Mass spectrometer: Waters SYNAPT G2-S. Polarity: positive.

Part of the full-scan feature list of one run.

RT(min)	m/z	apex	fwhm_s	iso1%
4.40	199.175	1.6e2	7	-
4.40	131.075	1.3e2	8	-
4.40	125.982	1.1e2	4	-
4.41	174.142	1.8e2	9	-
4.41	161.090	1.7e2	3	-
4.41	143.953	1.7e2	4	-
4.41	168.947	1.0e2	6	-
4.41	90.969	1.0e2	5	-
4.41	124.949	9.3e1	7	-
4.44	183.110	2.7e2	4	-
4.44	199.143	1.9e2	4	-
4.44	182.954	1.6e2	3	-
4.44	160.958	1.5e2	5	-
4.44	92.959	1.1e2	5	-
4.45	413.272	3.1e2	7	-
4.45	140.962	2.7e2	4	-
4.45	111.961	1.7e2	6	-
4.45	177.120	1.6e2	5	-
4.46	181.103	2.2e2	11	-
4.47	209.976	1.5e2	3	-
4.47	172.969	1.4e2	4	-
4.47	145.029	1.1e2	4	-
4.47	209.921	9.9e1	6	-
4.48	184.988	2.1e2	5	-
4.49	149.016	3.0e2	3	-
4.49	161.092	1.5e2	3	-
4.49	193.925	1.5e2	14	-
4.49	141.930	1.3e2	8	-
4.49	182.129	1.1e2	3	-
4.49	124.967	8.5e1	6	-
4.49	112.958	8.4e1	7	-
4.49	90.969	7.4e1	3	-
4.50	124.950	1.3e2	2	-
4.50	170.090	1.2e2	4	-
4.50	120.003	1.0e2	3	-
4.50	429.246	9.2e1	7	-
4.50	94.958	2.0e2	4	-
4.50	98.962	1.6e2	7	-
4.51	140.995	2.2e2	2	-
4.51	171.146	2.1e2	4	-
4.51	284.236	2.1e2	4	-
4.51	118.079	1.6e2	6	-
4.51	312.325	1.6e2	4	-
4.51	103.948	1.2e2	6	-
4.52	157.076	2.8e2	2	-
4.52	195.906	2.4e2	2	-
4.52	142.961	1.4e2	6	-
4.52	195.117	1.1e2	3	-
4.52	307.860	8.1e1	3	-
4.52	109.963	9.8e1	4	-
4.52	240.887	7.2e1	4	-
4.52	138.980	6.4e1	3	-
4.53	301.075	3.6e2	6	-
4.53	99.961	2.4e2	6	-
4.53	172.972	1.0e2	2	-
4.54	230.885	3.0e2	3	-
4.54	138.956	2.2e2	2	-
4.54	181.927	2.0e2	16	-
4.54	218.925	1.7e2	13	-
4.54	236.932	6.3e1	3	-
4.55	214.137	1.8e2	3	-
4.55	309.937	1.4e2	5	-
4.55	78.977	1.1e2	5	-
4.55	164.121	9.1e1	3	-
4.56	191.936	3.5e2	10	-
4.56	171.143	3.1e2	5	-
4.56	92.993	1.3e2	3	-
4.56	182.128	7.6e1	2	-
4.57	383.261	1.1e2	5	-
4.57	172.968	9.9e1	3	-
4.57	268.907	1.8e2	4	-
4.57	151.916	1.8e2	9	-
4.57	184.880	1.4e2	13	-
4.57	152.973	1.4e2	9	-
4.57	260.935	1.3e2	3	-
4.58	104.001	3.4e2	7	-
4.58	209.923	1.9e2	7	-
4.58	92.958	9.0e1	5	-
4.58	101.958	8.3e1	3	-
4.58	214.912	3.5e2	8	-
4.58	161.090	2.6e2	2	-
4.58	100.949	2.3e2	4	-
4.58	120.004	1.1e2	3	-
4.58	174.122	9.6e1	6	-
4.59	156.036	3.6e2	3	-
4.59	124.948	1.6e2	9	-
4.59	100.925	1.6e2	23	-
4.59	136.914	1.1e2	12	-
4.59	167.911	1.1e2	4	-
4.60	139.956	1.7e2	4	-
4.60	130.058	1.2e2	12	-
4.60	219.894	1.2e2	6	-
4.60	194.948	6.5e1	5	-
4.61	142.952	1.2e2	2	-
4.62	191.932	1.3e2	7	-
4.62	136.069	1.2e2	7	-
4.62	133.920	1.0e2	4	-
4.62	112.948	1.7e2	6	-
4.62	176.978	1.2e2	5	-
4.62	154.977	1.2e2	4	-
4.65	183.105	3.6e2	6	-
4.65	126.964	3.0e2	7	-
4.65	171.143	2.7e2	5	-
4.65	130.001	1.7e2	8	-
4.65	172.971	1.3e2	5	-
4.65	145.028	1.2e2	6	-
4.66	140.060	1.5e2	9	-
4.66	177.123	1.4e2	2	-
4.66	111.084	1.3e2	9	-
4.66	233.094	9.6e1	7	-
4.66	183.109	3.0e2	6	-
4.66	268.911	1.8e2	6	-
4.66	122.088	1.8e2	2	-
4.66	105.025	1.4e2	6	-
4.66	223.902	1.3e2	7	-
4.66	193.924	1.2e2	2	-
4.66	110.002	1.1e2	4	-
4.66	158.956	9.6e1	6	-
4.66	86.011	6.8e1	10	-
4.67	135.074	1.5e2	7	-
4.67	97.953	1.3e2	9	-
4.67	160.958	1.0e2	5	-
4.67	430.250	7.8e1	2	-
4.68	102.006	3.4e2	4	-
4.68	166.953	2.0e2	5	-
4.68	192.934	1.4e2	6	-
4.68	312.324	1.1e2	7	-
4.68	103.948	8.0e1	5	-
4.69	116.969	2.1e2	11	-
4.69	112.964	1.2e2	4	-
4.69	170.091	1.1e2	4	-
4.69	209.928	1.1e2	4	-
4.69	98.977	9.5e1	2	-
4.69	125.099	1.6e2	4	-
4.69	197.124	1.4e2	9	-
4.69	233.097	9.4e1	4	-
4.69	307.858	8.1e1	6	-
4.70	114.964	3.7e2	2	-
4.70	391.289	1.2e2	7	-
4.70	275.885	9.9e1	3	-
4.70	282.903	6.7e1	6	-
4.71	201.882	1.8e2	5	-
4.72	125.979	2.5e2	2	-
4.72	268.908	2.1e2	9	-
4.72	172.127	2.0e2	4	-
4.72	114.956	1.0e2	7	-
4.72	135.985	9.7e1	6	-
4.72	222.126	1.5e2	3	-
4.72	302.078	1.3e2	4	-
4.72	144.986	6.6e1	4	-
4.73	161.007	2.3e2	6	-
4.73	140.960	2.1e2	11	-
4.73	187.119	1.6e2	6	-
4.73	209.975	1.3e2	4	-
4.73	281.098	1.2e2	4	-
4.73	153.991	7.6e1	5	-
4.73	229.137	1.5e2	6	-
4.73	112.960	1.4e2	3	-
4.73	149.014	1.4e2	3	-
4.73	141.928	9.7e1	4	-
4.73	219.893	8.5e1	3	-
4.74	145.025	7.0e1	2	-
4.75	136.916	1.7e2	4	-
4.75	105.027	1.0e2	4	-
4.75	144.976	9.5e1	4	-
4.75	193.925	1.8e2	3	-
4.75	92.959	1.6e2	3	-
4.75	90.968	1.5e2	4	-
4.75	103.948	9.0e1	4	-
4.75	189.938	6.6e1	4	-
4.76	141.976	1.7e2	8	-
4.76	130.058	1.7e2	8	-
4.76	192.140	1.4e2	4	-
4.76	279.864	1.3e2	4	-
4.76	220.930	1.1e2	5	-
4.77	182.957	2.7e2	3	-
4.77	140.993	1.8e2	11	-
4.77	307.859	1.1e2	4	-
4.78	109.962	1.1e2	10	-
4.78	96.930	6.3e1	4	-
4.78	181.103	2.2e2	4	-
4.78	284.235	1.7e2	8	-
4.78	429.243	1.5e2	3	-
4.78	139.956	1.5e2	10	-
4.78	192.935	1.4e2	8	-
4.79	191.939	1.4e2	7	-
4.79	98.963	1.1e2	2	-
4.79	170.089	1.1e2	4	-
4.79	170.972	2.8e2	7	-
4.79	174.142	2.4e2	2	-
4.79	192.942	2.1e2	4	-
4.79	193.922	9.8e1	2	-
4.79	158.091	9.4e1	6	-
4.80	200.140	3.3e2	14	-
4.80	195.119	1.7e2	5	-
4.80	138.956	1.2e2	5	-
4.80	179.058	9.6e1	9	-
4.81	156.035	4.1e2	1	-
4.81	114.963	3.4e2	5	-
4.81	190.929	2.9e2	6	-
